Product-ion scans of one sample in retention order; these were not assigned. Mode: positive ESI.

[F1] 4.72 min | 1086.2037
86.0957|3066; 116.0686|10000; 117.0703|753; 120.0786|1678; 136.0723|2593; 143.1135|890; 159.0705|684; 187.1405|2815; 229.1498|3975; 237.1171|807

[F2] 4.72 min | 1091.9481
86.0956|2588; 116.0683|10000; 120.0786|1694; 136.0728|2352; 143.1156|1060; 187.1398|2072; 229.1498|3923; 1063.4363|996; 1063.6813|1023; 1091.9467|4673

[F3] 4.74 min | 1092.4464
86.0956|2272; 116.0683|10000; 117.0715|754; 120.0787|1559; 136.0721|2068; 187.1407|2437; 229.1493|3792; 237.1194|853; 1063.6871|733; 1092.4456|4866

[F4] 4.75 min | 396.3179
396.3180|10000

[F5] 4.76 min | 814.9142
120.0783|9067; 229.1137|10000; 258.1032|4492; 276.1285|7695; 326.1647|4453; 357.1703|6162; 375.1805|5508; 405.1699|3835; 522.2460|3713; 570.2767|5732

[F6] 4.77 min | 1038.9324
116.0684|6104; 120.0784|5840; 136.0732|1965; 177.0981|10000; 205.0926|3328; 229.1502|2751; 234.1399|1383; 237.1188|2839; 306.1389|2184; 1038.9274|3091

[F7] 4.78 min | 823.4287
120.0783|10000; 185.1613|4980; 229.1133|9756; 247.1235|3896; 258.1044|3562; 276.1284|7988; 357.1701|5591; 375.1801|5483; 405.1693|3821; 570.2775|5605

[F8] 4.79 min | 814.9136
120.0784|10000; 185.1607|3726; 229.1136|9526; 258.1030|4199; 276.1288|7964; 326.1644|5444; 357.1701|5679; 358.1297|3538; 375.1805|4934; 570.2766|4951

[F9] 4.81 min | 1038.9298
116.0686|6895; 120.0776|6309; 136.0717|2086; 177.0989|10000; 205.0918|3401; 229.1499|2783; 234.1401|1333; 237.1176|2212; 306.1364|2244; 1038.9283|1615

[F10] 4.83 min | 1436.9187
86.0952|1141; 116.0682|3496; 187.1404|984; 229.1495|3579; 1398.2308|1759; 1398.5613|1967; 1398.8976|2050; 1399.2272|1230; 1399.5566|980; 1436.9174|10000

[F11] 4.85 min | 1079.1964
86.0956|2627; 116.0683|10000; 120.0784|1633; 136.0731|2495; 187.1403|1860; 229.1502|3530; 1049.1802|802; 1049.4281|850; 1077.4431|2505; 1077.6923|5962

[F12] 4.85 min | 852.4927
118.0836|107; 120.0790|199; 165.0993|95; 229.1151|217; 247.1220|107; 258.1045|105; 276.1276|121; 357.1682|163; 850.4785|285; 852.4957|10000

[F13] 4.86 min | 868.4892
84.0793|118; 86.0964|229; 116.0676|551; 120.0798|349; 129.1007|116; 136.0706|257; 216.1268|95; 237.1179|101; 866.4929|171; 868.4885|10000

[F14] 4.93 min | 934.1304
86.0956|1949; 116.0679|8877; 136.0726|2717; 147.1105|1063; 187.1399|1598; 192.0982|904; 229.1506|2539; 237.1191|10000; 238.1207|1041; 265.1121|2494

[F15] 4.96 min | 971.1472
86.0958|2006; 116.0687|7441; 120.0784|10000; 136.0722|5820; 176.1030|3582; 221.1247|5068; 229.1489|2759; 237.1196|1764; 249.1192|2874; 394.1704|1472

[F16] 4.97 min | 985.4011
86.0958|1273; 116.0680|6084; 120.0784|5527; 136.0733|1572; 177.0991|10000; 178.1021|1171; 205.0933|5200; 229.1519|3521; 237.1177|2030; 306.1373|1477

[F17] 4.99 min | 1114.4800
86.0954|4092; 116.0690|10000; 120.0780|1155; 136.0737|1630; 143.1151|1598; 171.1084|1097; 187.1393|2173; 229.1498|5142; 237.1224|765; 1114.4786|1603

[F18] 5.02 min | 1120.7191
86.0959|4568; 116.0687|10000; 120.0785|1770; 136.0726|2228; 143.1145|1697; 171.1120|1267; 187.1410|1837; 229.1511|6157; 237.1187|1014; 1120.7212|5386

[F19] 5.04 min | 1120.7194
86.0956|3967; 116.0690|10000; 120.0781|1522; 136.0726|2932; 171.1102|1205; 187.1413|1859; 229.1506|5186; 237.1194|1221; 425.1511|1328; 1120.7213|3284

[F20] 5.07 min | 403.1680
91.0527|681; 105.0683|1964; 119.0468|10000; 120.0534|764; 121.0630|2527; 129.0552|475; 283.1122|441

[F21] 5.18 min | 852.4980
850.4797|275; 852.4990|10000

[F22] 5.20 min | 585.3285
102.0886|649; 123.1146|1235; 159.0603|952; 202.1052|952; 216.1185|10000; 217.1234|2354; 242.1348|534; 324.2066|559; 371.2122|2700; 585.3320|3318

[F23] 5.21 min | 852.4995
850.4888|324; 852.4976|10000

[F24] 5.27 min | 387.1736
79.0523|529; 103.0535|556; 105.0679|10000; 106.0693|1125; 119.0484|625; 121.0609|1991

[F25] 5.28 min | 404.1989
83.0481|811; 93.0686|1975; 105.0680|10000; 106.0718|1138; 111.0430|887; 119.0471|1782; 121.0624|8696; 122.0660|608; 129.0529|2324; 147.0648|956

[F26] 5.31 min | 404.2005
85.0273|362; 93.0688|1801; 105.0684|10000; 106.0714|801; 111.0428|914; 119.0472|1725; 121.0628|9106; 122.0665|858; 129.0525|1254; 147.0625|775

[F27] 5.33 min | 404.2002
83.0492|390; 93.0687|2103; 105.0685|10000; 106.0716|1283; 111.0426|966; 119.0470|907; 121.0628|9839; 122.0674|562; 129.0530|1218; 147.0610|562

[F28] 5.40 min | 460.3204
250.2475|755; 251.2502|223; 262.2481|2026; 263.2533|270; 264.2643|239; 280.2589|10000; 281.2620|2101; 282.2638|205; 322.2710|278; 442.3094|311

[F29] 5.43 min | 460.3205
127.0361|420; 133.0957|395; 250.2477|1155; 262.2468|2717; 280.2588|10000; 281.2610|2069; 304.2608|345; 442.3122|395

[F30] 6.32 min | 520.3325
86.0960|388; 104.1057|2097; 124.9977|900; 184.0700|10000; 185.0744|575; 258.1045|301; 337.2659|382; 502.3245|273; 520.3328|1801

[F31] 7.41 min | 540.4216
102.0907|724; 123.1158|2189; 124.1222|311; 283.2605|4426; 284.2634|1107; 300.2846|443; 340.3167|10000; 341.3194|2328; 366.3331|543; 540.4213|2292

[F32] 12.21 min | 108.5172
57.9379|8247; 97.0086|10000; 101.9489|6343; 102.9471|2910

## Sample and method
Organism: Solanum tuberosum
Acquired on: maXis
Preparation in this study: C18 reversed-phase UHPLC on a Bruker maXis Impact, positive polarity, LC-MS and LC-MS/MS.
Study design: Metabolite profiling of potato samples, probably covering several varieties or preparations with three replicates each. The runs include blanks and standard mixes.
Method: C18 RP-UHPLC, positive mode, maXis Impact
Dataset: Food potato 2018
Keywords: Food, potato
